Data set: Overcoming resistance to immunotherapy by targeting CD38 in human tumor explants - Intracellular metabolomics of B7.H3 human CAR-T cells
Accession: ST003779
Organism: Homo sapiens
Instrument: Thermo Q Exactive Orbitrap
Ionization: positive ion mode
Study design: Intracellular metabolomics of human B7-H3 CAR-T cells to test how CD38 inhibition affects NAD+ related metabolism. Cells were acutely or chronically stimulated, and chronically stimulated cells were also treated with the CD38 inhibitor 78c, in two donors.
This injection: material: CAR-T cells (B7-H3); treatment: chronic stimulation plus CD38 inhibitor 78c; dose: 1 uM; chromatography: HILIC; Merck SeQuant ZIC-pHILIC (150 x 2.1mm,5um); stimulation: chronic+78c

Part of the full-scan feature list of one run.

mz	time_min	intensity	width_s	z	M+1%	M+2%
162.066	1.00	5.1e5	6	-	-	-
150.077	1.00	4.9e5	7	-	-	-
168.088	1.00	4.9e5	7	-	-	-
210.124	1.00	4.9e5	6	-	-	-
171.076	1.00	4.8e5	7	-	-	-
139.050	1.00	4.8e5	7	-	-	-
215.104	1.00	4.7e5	6	-	-	-
138.077	1.00	4.6e5	11	-	-	-
255.135	1.00	4.6e5	7	-	-	-
190.098	1.00	4.6e5	6	-	-	-
241.119	1.00	4.5e5	7	-	-	-
245.150	1.00	4.5e5	5	-	-	-
111.067	1.00	4.5e5	7	-	-	-
301.141	1.00	4.5e5	6	-	-	-
249.135	1.00	4.4e5	6	-	-	-
233.103	1.00	4.3e5	5	-	-	-
189.077	1.00	4.3e5	10	-	-	-
135.055	1.00	4.3e5	5	-	-	-
107.060	1.00	4.2e5	7	-	-	-
85.040	1.00	4.2e5	6	-	-	-
239.150	1.00	4.1e5	6	-	-	-
201.114	1.00	4.1e5	7	-	-	-
194.129	1.00	4.0e5	5	-	-	-
160.087	1.00	3.9e5	5	-	-	-
200.093	1.00	3.9e5	7	-	-	-
219.088	1.00	3.8e5	11	-	-	-
191.104	1.00	3.8e5	5	-	-	-
174.077	1.00	3.7e5	7	-	-	-
216.088	1.00	3.7e5	6	-	-	-
231.124	1.00	3.7e5	8	-	-	-
100.039	1.00	3.6e5	6	-	-	-
203.129	1.00	3.5e5	5	-	-	-
162.077	1.00	3.4e5	5	-	-	-
247.120	1.00	3.1e5	7	-	-	-
178.072	1.00	3.1e5	7	-	-	-
185.092	1.00	3.0e5	6	-	-	-
116.071	1.00	2.7e5	6	-	-	-
332.184	1.00	2.7e5	7	-	-	-
226.109	1.00	2.5e5	8	-	-	-
119.060	1.00	2.5e5	11	-	-	-
272.151	1.00	2.5e5	7	-	-	-
96.056	1.00	2.5e5	8	-	-	-
85.076	1.16	1.3e6	5	-	-	-
103.087	1.16	6.9e5	5	-	-	-
85.076	1.24	1.0e6	5	-	-	-
154.098	1.32	2.2e6	5	-	-	-
179.093	1.32	1.8e6	8	-	-	-
170.093	1.32	1.7e6	5	-	-	-
145.097	1.32	1.7e6	5	-	-	-
155.093	1.32	1.7e6	5	-	-	-
117.066	1.32	1.7e6	5	-	-	-
113.071	1.32	1.6e6	7	-	-	-
128.082	1.32	1.5e6	5	-	-	-
167.093	1.32	1.5e6	7	-	-	-
115.087	1.32	1.5e6	5	-	-	-
102.066	1.32	1.5e6	5	-	-	-
126.103	1.32	1.5e6	7	-	-	-
193.109	1.32	1.4e6	7	-	-	-
169.109	1.32	1.4e6	5	-	-	-
181.109	1.32	1.4e6	5	-	-	-
156.077	1.32	1.3e6	7	-	-	-
139.098	1.32	1.2e6	7	-	-	-
144.113	1.32	1.2e6	5	-	-	-
116.082	1.32	1.2e6	5	-	-	-
114.066	1.32	1.2e6	7	-	-	-
141.077	1.32	1.2e6	5	-	-	-
87.092	1.32	1.1e6	5	-	-	-
168.113	1.32	1.1e6	7	-	-	-
130.098	1.32	1.1e6	5	-	-	-
138.103	1.32	1.1e6	8	-	-	-
165.114	1.32	1.0e6	8	-	-	-
142.098	1.32	1.0e6	5	-	-	-
220.120	1.32	1.0e6	5	-	-	-
194.104	1.32	1.0e6	5	-	-	-
123.067	1.32	9.9e5	7	-	-	-
197.104	1.32	9.8e5	5	-	-	-
131.082	1.32	9.6e5	5	-	-	-
111.092	1.32	9.6e5	8	-	-	-
150.103	1.32	9.3e5	8	-	-	-
89.071	1.32	8.8e5	5	-	-	-
208.120	1.32	8.8e5	5	-	-	-
209.104	1.32	8.4e5	5	-	-	-
164.093	1.32	8.3e5	8	-	-	-
158.093	1.32	8.2e5	5	-	-	-
184.108	1.32	8.0e5	5	-	-	-
177.114	1.32	8.0e5	7	-	-	-
178.109	1.32	8.0e5	7	-	-	-
87.055	1.32	7.8e5	5	-	-	-
206.104	1.32	7.7e5	8	-	-	-
202.109	1.32	7.6e5	7	-	-	-
205.109	1.32	7.5e5	8	-	-	-
183.088	1.32	7.4e5	5	-	-	-
195.088	1.32	7.3e5	8	-	-	-
195.124	1.32	7.1e5	7	-	-	-
143.082	1.32	7.1e5	7	-	-	-
183.124	1.32	7.0e5	7	-	-	-
142.061	1.32	6.9e5	7	-	-	-
144.077	1.32	6.9e5	5	-	-	-
182.093	1.32	6.7e5	7	-	-	-
211.119	1.32	6.7e5	7	-	-	-
176.093	1.32	6.5e5	7	-	-	-
153.114	1.32	6.5e5	7	-	-	-
84.056	1.32	6.4e5	5	-	-	-
232.120	1.32	6.4e5	8	-	-	-
172.108	1.32	6.1e5	11	-	-	-
217.120	1.32	6.0e5	7	-	-	-
218.104	1.32	5.9e5	8	-	-	-
99.092	1.32	5.8e5	5	-	-	-
223.119	1.32	5.7e5	5	-	-	-
129.102	1.32	5.6e5	7	-	-	-
189.114	1.32	5.5e5	7	-	-	-
161.082	1.32	5.2e5	8	-	-	-
185.104	1.32	5.2e5	5	-	-	-
234.135	1.32	5.2e5	7	-	-	-
236.114	1.32	5.1e5	7	-	-	-
204.125	1.32	5.1e5	7	-	-	-
192.125	1.32	5.1e5	7	-	-	-
75.055	1.32	5.1e5	5	-	-	-
109.076	1.32	5.0e5	7	-	-	-
156.113	1.32	5.0e5	5	-	-	-
114.103	1.32	4.7e5	7	-	-	-
180.113	1.32	4.6e5	8	-	-	-
247.130	1.32	4.4e5	6	-	-	-
196.120	1.32	4.2e5	10	-	-	-
100.051	1.32	4.2e5	7	-	-	-
199.119	1.32	4.1e5	6	-	-	-
182.104	1.32	4.0e5	6	-	-	-
100.087	1.32	4.0e5	6	-	-	-
192.088	1.32	3.9e5	8	-	-	-
124.051	1.32	3.9e5	7	-	-	-
222.099	1.32	3.8e5	10	-	-	-
246.135	1.32	3.8e5	8	-	-	-
196.108	1.32	3.6e5	8	-	-	-
259.130	1.32	3.6e5	7	-	-	-
245.115	1.32	3.4e5	10	-	-	-
221.104	1.32	3.3e5	8	-	-	-
198.124	1.32	3.2e5	5	-	-	-
248.114	1.32	3.2e5	11	-	-	-
209.140	1.32	3.1e5	8	-	-	-
194.093	1.32	3.1e5	8	-	-	-
204.088	1.32	3.1e5	8	-	-	-
166.109	1.32	3.1e5	11	-	-	-
207.088	1.32	3.1e5	8	-	-	-
99.067	1.32	3.0e5	6	-	-	-
186.124	1.32	2.9e5	5	-	-	-
182.129	1.32	2.9e5	5	-	-	-
167.129	1.32	2.8e5	10	-	-	-
115.050	1.32	2.8e5	7	-	-	-
244.119	1.32	2.8e5	8	-	-	-
152.118	1.32	2.7e5	8	-	-	-
85.040	1.32	2.7e5	8	-	-	-
203.093	1.32	2.6e5	11	-	-	-
243.135	1.32	2.6e5	12	-	-	-
191.129	1.32	2.5e5	10	-	-	-
221.140	1.32	2.5e5	8	-	-	-
198.088	1.32	2.4e5	10	-	-	-
114.055	1.32	2.4e5	10	-	-	-
234.099	1.32	2.4e5	10	-	-	-
252.109	1.32	2.3e5	11	-	-	-
158.129	1.32	2.3e5	6	-	-	-
248.151	1.32	2.3e5	8	-	-	-
103.087	1.36	1.1e6	6	-	-	-
128.118	1.36	3.3e5	6	-	-	-
211.181	1.38	4.7e5	64	-	-	-
629.551	1.57	4.9e5	19	1	61	-
887.564	1.57	4.9e5	10	1	51	-
812.547	1.57	4.7e5	15	-	-	-
801.553	1.57	3.8e5	13	1	63	-
930.607	1.57	3.6e5	12	-	-	-
886.555	1.57	2.3e5	8	-	-	-
154.098	1.59	1.7e6	6	-	-	-
906.605	1.59	1.2e6	12	1	45	17
193.109	1.59	1.1e6	5	-	-	-
168.113	1.59	9.0e5	10	-	-	-
621.310	1.59	8.9e5	8	1	44	-
934.641	1.59	5.9e5	10	1	70	-
836.547	1.59	5.8e5	10	1	51	-
902.576	1.59	4.9e5	12	1	62	-
548.302	1.59	3.3e5	7	-	-	-
539.524	1.59	3.1e5	14	-	-	-
788.547	1.59	2.9e5	12	-	-	-
638.337	1.61	2.2e6	9	1	38	-
748.527	1.61	2.0e6	14	1	41	-
702.213	1.61	1.2e6	10	1	62	46
680.480	1.61	1.0e6	12	1	47	-
776.232	1.61	8.5e5	10	3	212	-
838.560	1.61	7.7e5	14	1	47	-
777.233	1.61	6.2e5	10	3	146	-
648.629	1.61	4.5e5	20	1	46	-
813.548	1.61	4.2e5	7	-	-	-
660.579	1.61	3.4e5	20	-	-	-
950.634	1.61	2.6e5	8	-	-	-
72.703	1.61	2.5e5	6	-	-	-
826.629	1.61	2.3e5	9	-	-	-
818.606	1.63	2.3e6	13	1	49	-
814.631	1.63	2.2e6	15	1	51	14
746.569	1.63	2.0e6	17	1	48	-
820.621	1.63	2.0e6	14	1	53	-
734.569	1.63	2.0e6	18	-	-	-
637.305	1.63	1.8e6	10	1	34	-
